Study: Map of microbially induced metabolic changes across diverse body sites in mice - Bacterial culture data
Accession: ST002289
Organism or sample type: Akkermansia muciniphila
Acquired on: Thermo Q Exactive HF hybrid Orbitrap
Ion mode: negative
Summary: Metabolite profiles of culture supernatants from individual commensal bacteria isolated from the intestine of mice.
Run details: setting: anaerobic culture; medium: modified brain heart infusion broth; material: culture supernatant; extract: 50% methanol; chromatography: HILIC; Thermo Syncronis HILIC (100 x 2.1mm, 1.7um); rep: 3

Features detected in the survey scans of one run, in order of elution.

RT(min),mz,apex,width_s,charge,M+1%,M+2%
0.59,189.920,3.2e4,5,-,-,-
0.59,158.081,2.6e4,5,-,-,-
0.59,137.035,2.6e4,7,-,-,-
0.59,87.008,2.0e4,6,-,-,-
0.59,254.878,1.8e4,5,-,-,-
0.59,215.867,1.8e4,7,-,-,-
0.59,111.019,1.7e4,10,-,-,-
0.59,248.843,1.7e4,5,-,-,-
0.59,92.928,1.3e4,4,-,-,-
0.59,299.917,1.2e4,5,-,-,-
0.60,213.888,3.3e4,10,-,-,-
0.60,209.833,2.3e4,6,-,-,-
0.60,125.873,2.1e4,10,-,-,-
0.60,215.885,2.0e4,10,-,-,-
0.60,127.870,1.3e4,10,-,-,-
0.62,269.836,1.4e4,6,-,-,-
0.63,100.952,2.3e4,11,-,-,-
0.64,297.732,6.4e4,5,1,12,36
0.64,244.847,5.6e4,5,-,-,-
0.64,295.734,4.9e4,5,1,12,-
0.64,156.012,3.3e4,5,-,-,-
0.64,169.833,2.8e4,6,-,-,-
0.64,230.868,2.5e4,8,-,-,-
0.64,291.784,2.4e4,4,-,-,-
0.64,293.781,2.3e4,5,-,-,-
0.64,131.944,1.9e4,7,-,-,-
0.64,298.855,1.4e4,3,-,-,-
0.64,271.833,1.3e4,7,-,-,-
0.65,167.836,3.1e4,7,-,-,-
0.65,245.847,1.4e4,5,-,-,-
0.67,180.102,1.1e5,2,-,-,-
0.67,121.029,1.0e5,4,1,5,-
0.67,141.019,7.7e4,2,-,-,-
0.67,166.050,5.5e4,3,-,-,-
0.67,123.008,4.3e4,3,-,-,-
0.67,159.011,3.2e4,3,-,-,-
0.67,138.019,2.6e4,3,-,-,-
0.67,112.040,2.2e4,2,-,-,-
0.67,431.182,1.2e4,2,-,-,-
0.68,243.159,8.7e4,3,-,-,-
0.68,200.092,8.2e4,4,-,-,-
0.68,152.035,6.5e4,2,-,-,-
0.68,195.113,6.0e4,5,1,8,-
0.68,100.926,6.0e4,4,-,-,-
0.68,146.923,4.9e4,3,1,7,32
0.68,192.928,4.9e4,3,-,-,-
0.68,139.944,3.5e4,3,-,-,-
0.68,131.071,3.3e4,3,-,-,-
0.68,184.934,2.7e4,3,-,-,-
0.68,84.990,2.6e4,4,-,-,-
0.68,100.915,2.2e4,12,-,-,-
0.68,194.923,1.6e4,3,-,-,-
0.68,90.933,1.3e4,2,-,-,-
0.68,138.055,1.3e4,3,-,-,-
0.68,318.206,1.2e4,3,-,-,-
0.68,159.065,1.2e4,3,-,-,-
0.69,135.894,7.9e4,4,-,-,-
0.69,133.014,5.8e4,3,-,-,-
0.69,132.867,5.7e4,5,-,-,-
0.69,157.011,5.2e4,4,-,-,-
0.69,84.009,5.1e4,4,-,-,-
0.69,110.035,5.1e4,4,-,-,-
0.69,102.956,4.1e4,3,-,-,-
0.69,132.900,3.6e4,4,-,-,-
0.69,200.128,3.4e4,4,-,-,-
0.69,137.891,2.3e4,4,-,-,-
0.69,214.086,2.1e4,3,-,-,-
0.69,180.066,1.9e4,3,-,-,-
0.69,191.019,1.7e4,4,-,-,-
0.69,73.970,1.6e4,3,-,-,-
0.69,150.889,1.4e4,4,-,-,-
0.69,169.863,1.3e4,4,-,-,-
0.69,192.066,1.2e4,4,-,-,-
0.69,92.928,1.1e4,4,-,-,-
0.70,201.801,1.1e5,9,-,-,-
0.70,125.928,1.0e5,2,-,-,-
0.70,187.097,9.2e4,3,-,-,-
0.70,182.988,7.8e4,3,-,-,-
0.70,297.732,7.6e4,3,-,-,-
0.70,329.232,7.0e4,3,1,14,-
0.70,145.050,6.7e4,3,-,-,-
0.70,153.868,6.3e4,9,-,-,-
0.70,295.734,5.8e4,3,-,-,-
0.70,313.835,5.5e4,7,-,-,-
0.70,193.815,5.1e4,9,-,-,-
0.70,100.952,4.2e4,4,1,12,-
0.70,146.927,3.6e4,6,-,-,-
0.70,139.001,3.5e4,4,-,-,-
0.70,229.097,3.4e4,3,-,-,-
0.70,228.065,3.2e4,2,-,-,-
0.70,299.729,3.2e4,3,-,-,-
0.70,141.020,3.0e4,2,-,-,-
0.70,162.838,3.0e4,5,-,-,-
0.70,128.928,2.9e4,4,-,-,-
0.70,215.128,2.6e4,3,-,-,-
0.70,160.841,2.2e4,10,-,-,-
0.70,228.993,2.0e4,3,-,-,-
0.70,176.071,1.9e4,2,-,-,-
0.70,144.955,1.7e4,4,-,-,-
0.70,212.910,1.7e4,4,-,-,-
0.70,263.771,1.7e4,8,-,-,-
0.70,202.881,1.6e4,3,-,-,-
0.70,261.774,1.6e4,7,-,-,-
0.70,255.821,1.4e4,3,-,-,-
0.70,327.216,1.3e4,4,-,-,-
0.70,257.818,1.3e4,3,-,-,-
0.70,340.165,1.2e4,2,-,-,-
0.70,307.760,1.2e4,4,-,-,-
0.70,500.782,1.2e4,4,-,-,-
0.71,235.819,9.8e4,4,1,5,28
0.71,198.863,9.2e4,4,-,-,-
0.71,273.901,6.2e4,4,-,-,-
0.71,253.792,5.6e4,3,-,-,-
0.71,245.847,5.5e4,4,-,-,-
0.71,232.824,4.4e4,4,-,-,-
0.71,100.914,4.4e4,5,-,-,-
0.71,334.743,4.1e4,2,1,29,32
0.71,202.856,4.0e4,5,-,-,-
0.71,155.865,4.0e4,9,-,-,-
0.71,255.790,3.0e4,4,-,-,-
0.71,380.712,2.4e4,4,-,-,-
0.71,242.853,2.2e4,5,-,-,-
0.71,307.879,2.2e4,4,-,-,-
0.71,269.787,2.1e4,3,-,-,-
0.71,219.832,2.1e4,3,-,-,-
0.71,100.926,2.1e4,4,-,-,-
0.71,144.890,1.8e4,5,-,-,-
0.71,290.852,1.6e4,4,-,-,-
0.71,218.824,1.5e4,4,-,-,-
0.71,254.793,1.4e4,3,-,-,-
0.71,271.784,1.2e4,4,-,-,-
0.73,94.004,7.2e4,7,-,-,-
0.73,194.905,6.5e4,3,-,-,-
0.73,115.897,2.6e4,6,-,-,-
0.73,220.813,1.4e4,5,-,-,-
0.73,300.782,1.4e4,5,-,-,-
0.73,106.986,1.3e4,3,-,-,-
0.73,218.816,1.3e4,5,-,-,-
0.74,114.934,1.0e5,7,-,-,-
0.74,157.900,9.4e4,6,1,14,4
0.74,187.941,8.9e4,9,-,-,-
0.74,118.926,5.5e4,7,-,-,-
0.74,232.931,4.5e4,8,1,15,22
0.74,176.874,2.3e4,5,-,-,-
0.74,229.936,1.7e4,9,-,-,-
0.74,180.890,1.5e4,4,-,-,-
0.74,516.627,1.2e4,4,1,49,-
0.74,328.777,1.2e4,6,-,-,-
0.74,327.118,1.2e4,6,-,-,-
0.75,399.699,4.4e4,5,-,-,-
0.75,416.702,3.9e4,5,1,38,10
0.75,186.924,2.5e4,4,-,-,-
0.75,140.931,2.1e4,4,-,-,-
0.75,98.955,1.3e4,3,-,-,-
0.76,226.829,5.4e4,5,-,-,-
0.76,400.700,2.1e4,5,1,15,-
0.76,249.806,1.6e4,4,-,-,-
0.76,373.123,1.2e4,8,-,-,-
0.78,316.777,7.2e4,5,1,29,7
0.78,275.832,6.8e4,5,-,-,-
0.78,217.853,4.1e4,6,1,6,-
0.78,277.830,2.5e4,5,-,-,-
0.78,299.775,2.3e4,6,1,31,-
0.78,154.980,2.1e4,3,-,-,-
0.78,214.858,1.8e4,6,-,-,-
0.78,256.845,1.3e4,5,-,-,-
0.78,284.840,1.1e4,5,-,-,-
0.79,183.897,6.8e4,5,-,-,-
0.79,137.904,2.6e4,5,-,-,-
0.79,185.895,2.6e4,5,-,-,-
0.79,206.903,1.9e4,4,-,-,-
0.79,185.894,1.8e4,5,-,-,-
0.79,57.975,1.7e4,8,-,-,-
0.79,235.895,1.4e4,5,-,-,-
0.79,277.019,1.1e4,4,-,-,-
0.80,244.003,1.1e5,3,-,-,-
0.80,224.802,1.0e5,5,-,-,-
0.80,178.880,8.6e4,5,-,-,-
0.80,61.988,8.3e4,8,-,-,-
0.80,249.807,6.2e4,3,-,-,-
0.80,199.850,4.6e4,13,-,-,-
0.80,157.870,4.0e4,4,-,-,-
0.80,180.878,3.6e4,3,-,-,-
0.80,226.801,3.3e4,5,-,-,-
0.80,234.831,2.6e4,3,-,-,-
0.80,226.799,1.9e4,5,-,-,-
0.80,161.913,1.8e4,5,-,-,-
0.80,231.032,1.7e4,4,-,-,-
0.80,294.829,1.7e4,7,-,-,-
0.80,121.029,1.5e4,4,-,-,-
0.80,159.886,1.5e4,3,-,-,-
0.80,253.016,1.3e4,4,-,-,-
0.80,228.797,1.2e4,5,-,-,-
0.81,108.935,8.5e4,5,-,-,-
0.81,138.019,6.2e4,3,-,-,-
0.81,318.736,6.2e4,10,-,-,-
0.81,157.871,5.9e4,4,-,-,-
0.81,121.913,4.4e4,3,-,-,-
0.81,151.947,3.8e4,4,-,-,-
0.81,110.933,3.5e4,5,-,-,-
